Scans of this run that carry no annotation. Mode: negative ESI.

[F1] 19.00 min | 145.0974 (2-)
peak_mz & I(rel) \\
64.4118 & 17 \\
70.6900 & 14 \\
77.9383 & 18 \\
79.2273 & 14 \\
79.2558 & 13 \\
86.3558 & 17 \\
96.2205 & 17 \\
132.6957 & 22 \\
145.0977 & 999 \\
154.7824 & 17 \\

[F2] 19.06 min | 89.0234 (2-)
peak_mz & I(rel) \\
58.9383 & 8 \\
59.0126 & 12 \\
70.6972 & 9 \\
71.0126 & 18 \\
75.6000 & 8 \\
75.6473 & 11 \\
75.8815 & 12 \\
87.0076 & 12 \\
89.0234 & 999 \\
107.8804 & 8 \\

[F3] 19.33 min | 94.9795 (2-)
peak_mz & I(rel) \\
76.9690 & 999 \\
94.9797 & 430 \\

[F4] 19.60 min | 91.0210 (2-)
peak_mz & I(rel) \\
59.0126 & 10 \\
59.9662 & 113 \\
74.9898 & 999 \\
75.9612 & 52 \\
91.0212 & 184 \\
93.0004 & 710 \\

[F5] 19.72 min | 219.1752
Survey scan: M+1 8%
peak_mz & I(rel) \\
58.9414 & 7 \\
75.9045 & 7 \\
77.9508 & 8 \\
82.8659 & 7 \\
82.9148 & 9 \\
133.0647 & 8 \\
154.8267 & 13 \\
195.1331 & 7 \\
215.0333 & 7 \\
219.1756 & 999 \\

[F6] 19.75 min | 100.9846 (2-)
peak_mz & I(rel) \\
56.9947 & 999 \\
58.9411 & 47 \\
60.9920 & 592 \\
69.5245 & 42 \\
70.7019 & 49 \\
75.7007 & 76 \\
75.7463 & 43 \\
75.7750 & 43 \\
77.9489 & 46 \\
79.0973 & 41 \\

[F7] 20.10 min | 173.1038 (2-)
peak_mz & I(rel) \\
77.9443 & 10 \\
114.0551 & 11 \\
131.0818 & 999 \\
154.8861 & 11 \\
154.9466 & 12 \\
156.0772 & 64 \\
173.1041 & 185 \\

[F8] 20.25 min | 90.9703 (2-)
peak_mz & I(rel) \\
59.0125 & 19 \\
59.9663 & 114 \\
74.9898 & 999 \\
75.9611 & 52 \\
90.9703 & 170 \\
93.0004 & 725 \\

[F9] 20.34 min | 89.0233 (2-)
peak_mz & I(rel) \\
58.9362 & 10 \\
71.0125 & 17 \\
75.7138 & 10 \\
75.8536 & 9 \\
77.9446 & 12 \\
86.3622 & 10 \\
87.0072 & 10 \\
89.0234 & 999 \\
96.2270 & 10 \\
107.8767 & 12 \\

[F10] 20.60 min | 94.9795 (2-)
peak_mz & I(rel) \\
76.9690 & 999 \\
94.9797 & 367 \\

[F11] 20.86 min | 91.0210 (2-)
peak_mz & I(rel) \\
59.9662 & 130 \\
72.3564 & 11 \\
74.9897 & 999 \\
75.5344 & 12 \\
75.9613 & 62 \\
91.0212 & 174 \\
93.0004 & 742 \\

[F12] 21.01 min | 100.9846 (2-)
peak_mz & I(rel) \\
56.9947 & 999 \\
60.9920 & 529 \\
69.6382 & 53 \\
69.6738 & 42 \\
72.6308 & 42 \\
72.6683 & 49 \\
75.8246 & 51 \\
75.8701 & 53 \\
75.8746 & 42 \\
83.0139 & 43 \\

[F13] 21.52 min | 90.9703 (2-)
peak_mz & I(rel) \\
59.0126 & 17 \\
59.9662 & 121 \\
74.9898 & 999 \\
75.9612 & 53 \\
90.9704 & 197 \\
93.0004 & 706 \\

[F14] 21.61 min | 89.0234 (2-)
peak_mz & I(rel) \\
64.2754 & 9 \\
71.0125 & 41 \\
72.5050 & 8 \\
72.7278 & 9 \\
75.9201 & 8 \\
75.9250 & 9 \\
75.9545 & 8 \\
87.0075 & 16 \\
89.0234 & 999 \\
91.0945 & 8 \\

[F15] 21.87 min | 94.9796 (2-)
peak_mz & I(rel) \\
76.9690 & 999 \\
94.9797 & 419 \\

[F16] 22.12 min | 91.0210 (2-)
peak_mz & I(rel) \\
59.0125 & 20 \\
59.9661 & 127 \\
74.9898 & 999 \\
75.9612 & 54 \\
91.0212 & 178 \\
93.0004 & 659 \\

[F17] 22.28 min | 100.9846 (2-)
peak_mz & I(rel) \\
56.9947 & 999 \\
60.9920 & 584 \\
64.4185 & 52 \\
66.9054 & 50 \\
72.7210 & 52 \\
72.7254 & 51 \\
75.9176 & 65 \\
79.3296 & 51 \\
96.2306 & 51 \\
107.8846 & 61 \\

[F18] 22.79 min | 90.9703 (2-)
peak_mz & I(rel) \\
59.0126 & 17 \\
59.9663 & 110 \\
74.9898 & 999 \\
75.9612 & 49 \\
90.9704 & 197 \\
93.0004 & 727 \\

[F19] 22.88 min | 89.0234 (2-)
peak_mz & I(rel) \\
59.0129 & 10 \\
71.0126 & 25 \\
72.7850 & 8 \\
75.9567 & 8 \\
77.9476 & 8 \\
79.1847 & 8 \\
86.3656 & 10 \\
87.0077 & 13 \\
89.0235 & 999 \\
105.6906 & 8 \\

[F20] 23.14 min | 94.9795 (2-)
peak_mz & I(rel) \\
58.9709 & 15 \\
76.9691 & 999 \\
94.9797 & 413 \\

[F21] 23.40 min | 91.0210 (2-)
peak_mz & I(rel) \\
59.0125 & 12 \\
59.9663 & 104 \\
74.9898 & 999 \\
75.9611 & 58 \\
91.0212 & 163 \\
93.0004 & 662 \\

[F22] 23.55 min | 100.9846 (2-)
peak_mz & I(rel) \\
56.9947 & 999 \\
60.9921 & 542 \\
69.7843 & 40 \\
69.8398 & 39 \\
72.7249 & 38 \\
75.9279 & 48 \\
75.9545 & 44 \\
75.9841 & 39 \\
75.9954 & 38 \\
83.0149 & 39 \\

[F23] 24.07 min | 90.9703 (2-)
peak_mz & I(rel) \\
59.0124 & 17 \\
59.9662 & 111 \\
74.9898 & 999 \\
75.9613 & 33 \\
90.9704 & 187 \\
93.0004 & 680 \\

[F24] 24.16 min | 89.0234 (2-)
peak_mz & I(rel) \\
66.9890 & 8 \\
71.0124 & 39 \\
77.9439 & 8 \\
79.2942 & 8 \\
86.3651 & 8 \\
87.0070 & 10 \\
89.0234 & 999 \\
91.1072 & 8 \\
91.3122 & 9 \\
107.8817 & 8 \\

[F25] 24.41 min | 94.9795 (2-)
peak_mz & I(rel) \\
76.9690 & 999 \\
94.9797 & 405 \\

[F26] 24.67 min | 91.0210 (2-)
peak_mz & I(rel) \\
59.0126 & 13 \\
59.9663 & 108 \\
74.9898 & 999 \\
75.9615 & 39 \\
91.0211 & 161 \\
93.0004 & 684 \\

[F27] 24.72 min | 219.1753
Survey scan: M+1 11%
peak_mz & I(rel) \\
58.9401 & 11 \\
70.0011 & 7 \\
72.9878 & 7 \\
105.9099 & 7 \\
107.8857 & 9 \\
132.8765 & 10 \\
133.0649 & 10 \\
154.9934 & 15 \\
159.0756 & 8 \\
219.1755 & 999 \\

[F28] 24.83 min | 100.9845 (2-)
peak_mz & I(rel) \\
56.9947 & 999 \\
58.9407 & 39 \\
60.9921 & 542 \\
69.7618 & 33 \\
70.2119 & 36 \\
70.6990 & 32 \\
75.8334 & 35 \\
75.8491 & 33 \\
86.3688 & 35 \\
96.2287 & 33 \\

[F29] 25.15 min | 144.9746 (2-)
peak_mz & I(rel) \\
56.9945 & 977 \\
64.4189 & 543 \\
67.0601 & 587 \\
83.3284 & 575 \\
96.2335 & 933 \\
107.8871 & 999 \\
121.7931 & 667 \\
132.9182 & 776 \\
132.9310 & 568 \\
155.0399 & 929 \\

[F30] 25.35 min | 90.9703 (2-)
peak_mz & I(rel) \\
59.0124 & 24 \\
59.9662 & 126 \\
74.9898 & 999 \\
75.9611 & 45 \\
90.9704 & 190 \\
93.0004 & 711 \\

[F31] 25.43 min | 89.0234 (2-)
peak_mz & I(rel) \\
69.5894 & 10 \\
71.0125 & 30 \\
72.5844 & 11 \\
75.7726 & 10 \\
75.7772 & 11 \\
77.9489 & 9 \\
87.0075 & 14 \\
89.0235 & 999 \\
107.8833 & 9 \\
107.8905 & 9 \\

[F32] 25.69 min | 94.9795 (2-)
peak_mz & I(rel) \\
58.9709 & 19 \\
76.9690 & 999 \\
94.9797 & 452 \\

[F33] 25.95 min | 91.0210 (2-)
peak_mz & I(rel) \\
59.9662 & 114 \\
74.9898 & 999 \\
75.9611 & 39 \\
91.0212 & 179 \\
93.0004 & 696 \\

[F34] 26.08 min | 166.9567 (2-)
peak_mz & I(rel) \\
56.9946 & 128 \\
59.9839 & 92 \\
60.9920 & 262 \\
100.8348 & 25 \\
122.9668 & 999 \\
132.9223 & 34 \\
140.9774 & 207 \\
155.0473 & 32 \\
166.9569 & 353 \\
184.9671 & 125 \\

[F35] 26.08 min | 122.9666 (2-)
peak_mz & I(rel) \\
56.9945 & 809 \\
59.9840 & 999 \\
70.0209 & 292 \\
70.0724 & 264 \\
76.2419 & 266 \\
79.6706 & 266 \\
83.3305 & 299 \\
87.2485 & 349 \\
96.2202 & 277 \\
107.8802 & 269 \\

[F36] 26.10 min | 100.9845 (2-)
peak_mz & I(rel) \\
56.9947 & 999 \\
60.9921 & 511 \\
70.6926 & 10 \\
72.8300 & 11 \\
75.7120 & 10 \\
76.0608 & 10 \\
77.9366 & 10 \\

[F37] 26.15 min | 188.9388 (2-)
peak_mz & I(rel) \\
56.9947 & 299 \\
59.9842 & 297 \\
64.4195 & 10 \\
86.3691 & 9 \\
121.7957 & 9 \\
133.0267 & 12 \\
155.1612 & 12 \\
162.9600 & 38 \\
188.9392 & 999 \\
206.9500 & 182 \\

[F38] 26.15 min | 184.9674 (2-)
peak_mz & I(rel) \\
56.9947 & 203 \\
60.9921 & 289 \\
96.9870 & 59 \\
122.9668 & 999 \\
132.9378 & 18 \\
140.9774 & 240 \\
155.0538 & 23 \\
166.9569 & 412 \\
183.1963 & 19 \\
184.9680 & 159 \\

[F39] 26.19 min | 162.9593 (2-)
peak_mz & I(rel) \\
56.9947 & 999 \\
59.9841 & 54 \\
60.9919 & 29 \\
122.9668 & 756 \\
140.9776 & 182 \\
154.9913 & 29 \\
162.9598 & 296 \\
166.9570 & 295 \\
183.1080 & 20 \\
184.9672 & 102 \\

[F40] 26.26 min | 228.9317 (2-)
peak_mz & I(rel) \\
56.9947 & 212 \\
59.9842 & 123 \\
122.9665 & 14 \\
162.9597 & 14 \\
188.9391 & 999 \\
206.9499 & 183 \\
228.9321 & 140 \\

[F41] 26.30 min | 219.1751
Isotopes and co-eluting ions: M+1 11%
peak_mz & I(rel) \\
58.9380 & 11 \\
70.0291 & 8 \\
70.0742 & 10 \\
73.0869 & 11 \\
73.0908 & 9 \\
98.0722 & 7 \\
133.0312 & 11 \\
133.0648 & 10 \\
155.1735 & 14 \\
219.1756 & 999 \\

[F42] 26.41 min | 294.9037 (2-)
peak_mz & I(rel) \\
56.9947 & 321 \\
59.9842 & 191 \\
162.9595 & 22 \\
188.9391 & 999 \\
206.9500 & 198 \\
250.9391 & 10 \\
294.9041 & 695 \\
300.3511 & 61 \\
312.9151 & 177 \\

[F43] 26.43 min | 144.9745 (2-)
peak_mz & I(rel) \\
56.9947 & 999 \\
60.9919 & 89 \\
72.8560 & 82 \\
72.8983 & 72 \\
100.9842 & 110 \\
107.8849 & 77 \\
121.7908 & 74 \\
132.8859 & 79 \\
154.9841 & 79 \\
154.9982 & 76 \\

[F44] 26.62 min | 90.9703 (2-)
peak_mz & I(rel) \\
59.0128 & 11 \\
59.9663 & 106 \\
74.9898 & 999 \\
75.9613 & 48 \\
90.9704 & 122 \\
93.0004 & 681 \\

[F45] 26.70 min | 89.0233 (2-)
peak_mz & I(rel) \\
58.9350 & 10 \\
64.4141 & 8 \\
69.8927 & 8 \\
69.9440 & 12 \\
71.0126 & 31 \\
72.9523 & 7 \\
76.1588 & 7 \\
87.0073 & 12 \\
89.0234 & 999 \\
107.8780 & 9 \\

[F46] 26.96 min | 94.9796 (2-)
peak_mz & I(rel) \\
58.9708 & 17 \\
76.9690 & 999 \\
94.9798 & 400 \\

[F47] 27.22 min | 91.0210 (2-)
peak_mz & I(rel) \\
59.0124 & 23 \\
59.9663 & 112 \\
74.9898 & 999 \\
75.9612 & 54 \\
91.0211 & 156 \\
93.0004 & 731 \\

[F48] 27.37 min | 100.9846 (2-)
peak_mz & I(rel) \\
56.9947 & 999 \\
60.9921 & 483 \\
69.8855 & 24 \\
69.8900 & 24 \\
70.0254 & 28 \\
70.0463 & 24 \\
83.3453 & 31 \\
87.1762 & 24 \\
95.7712 & 26 \\
96.2235 & 25 \\

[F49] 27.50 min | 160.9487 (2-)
peak_mz & I(rel) \\
60.9921 & 999 \\
72.4061 & 12 \\
72.9687 & 417 \\
82.5956 & 12 \\
90.6513 & 15 \\
96.2252 & 13 \\
107.8778 & 13 \\
116.9587 & 239 \\
121.7829 & 12 \\
160.9479 & 13 \\

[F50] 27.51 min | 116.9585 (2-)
peak_mz & I(rel) \\
60.9921 & 999 \\
71.0489 & 34 \\
72.8568 & 39 \\
72.8661 & 40 \\
72.9687 & 274 \\
73.0282 & 57 \\
76.0635 & 33 \\
76.0680 & 35 \\
86.3622 & 33 \\
132.8548 & 42 \\

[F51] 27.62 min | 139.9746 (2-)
peak_mz & I(rel) \\
69.7863 & 689 \\
72.8325 & 650 \\
72.9621 & 626 \\
76.1456 & 749 \\
83.0271 & 690 \\
83.1098 & 634 \\
83.2319 & 677 \\
86.9420 & 696 \\
132.9070 & 692 \\
155.0255 & 999 \\

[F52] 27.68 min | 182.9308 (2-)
peak_mz & I(rel) \\
56.9946 & 142 \\
59.9841 & 110 \\
60.9921 & 527 \\
77.9501 & 28 \\
107.8892 & 31 \\
121.7949 & 35 \\
138.9409 & 999 \\
156.9515 & 129 \\
182.9309 & 380 \\
200.9416 & 93 \\

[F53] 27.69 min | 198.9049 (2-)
peak_mz & I(rel) \\
59.9841 & 22 \\
60.9921 & 999 \\
72.9684 & 28 \\
107.8816 & 16 \\
121.7880 & 16 \\
154.9149 & 499 \\
159.0685 & 16 \\
172.9247 & 73 \\
183.2163 & 16 \\
198.9052 & 207 \\

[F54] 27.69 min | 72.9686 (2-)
peak_mz & I(rel) \\
50.7383 & 686 \\
67.0308 & 895 \\
69.7474 & 685 \\
69.8380 & 714 \\
72.9685 & 999 \\
75.7852 & 850 \\
76.0449 & 847 \\
79.1899 & 836 \\

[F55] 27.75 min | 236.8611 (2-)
peak_mz & I(rel) \\
59.9842 & 249 \\
60.9920 & 52 \\
72.9687 & 415 \\
98.9480 & 15 \\
116.9585 & 6 \\
130.9382 & 30 \\
155.1509 & 7 \\
219.8827 & 5 \\
236.8614 & 999 \\
254.8712 & 6 \\

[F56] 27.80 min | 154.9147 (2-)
peak_mz & I(rel) \\
59.9842 & 719 \\
72.9688 & 999 \\
77.9420 & 133 \\
79.1995 & 172 \\
82.6637 & 157 \\
82.7064 & 145 \\
82.7445 & 166 \\
82.8414 & 149 \\
86.7402 & 132 \\
96.2251 & 147 \\

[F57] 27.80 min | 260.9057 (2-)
peak_mz & I(rel) \\
59.9842 & 86 \\
60.9921 & 999 \\
72.9688 & 430 \\
75.6354 & 36 \\
116.9587 & 852 \\
154.9150 & 605 \\
160.9490 & 326 \\
172.9253 & 56 \\
198.9050 & 503 \\
204.9135 & 394 \\

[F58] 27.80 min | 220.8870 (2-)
peak_mz & I(rel) \\
56.9947 & 279 \\
59.9842 & 287 \\
70.6947 & 9 \\
72.9686 & 83 \\
76.1819 & 8 \\
91.5830 & 8 \\
120.9711 & 9 \\
132.8584 & 9 \\
154.9676 & 9 \\
220.8874 & 999 \\

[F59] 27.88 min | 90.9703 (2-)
peak_mz & I(rel) \\
59.0124 & 22 \\
59.9662 & 117 \\
74.9898 & 999 \\
75.9612 & 45 \\
90.9703 & 119 \\
93.0004 & 670 \\

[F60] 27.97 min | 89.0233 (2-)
peak_mz & I(rel) \\
71.0127 & 34 \\
77.9425 & 8 \\
82.6575 & 8 \\
82.7974 & 8 \\
82.8029 & 8 \\
87.0076 & 24 \\
89.0234 & 999 \\
90.7711 & 8 \\
96.2265 & 8 \\
107.8767 & 8 \\

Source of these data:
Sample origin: Homo sapiens
Acquired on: Thermo Q Exactive HF hybrid Orbitrap
Study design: Global polar stool metabolomics in children at high risk of peanut allergy, comparing those who developed peanut allergy with those who stayed tolerant. Stool was sampled in infancy and again in mid-childhood from the same children.
Material: feces
Clinical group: peanut allergic
Time: infancy
Sample: chromatography: HILIC; SeQuant ZIC-pHILIC (150 x 2.1 mm,5um); allergic infant: Allergic infant
Title: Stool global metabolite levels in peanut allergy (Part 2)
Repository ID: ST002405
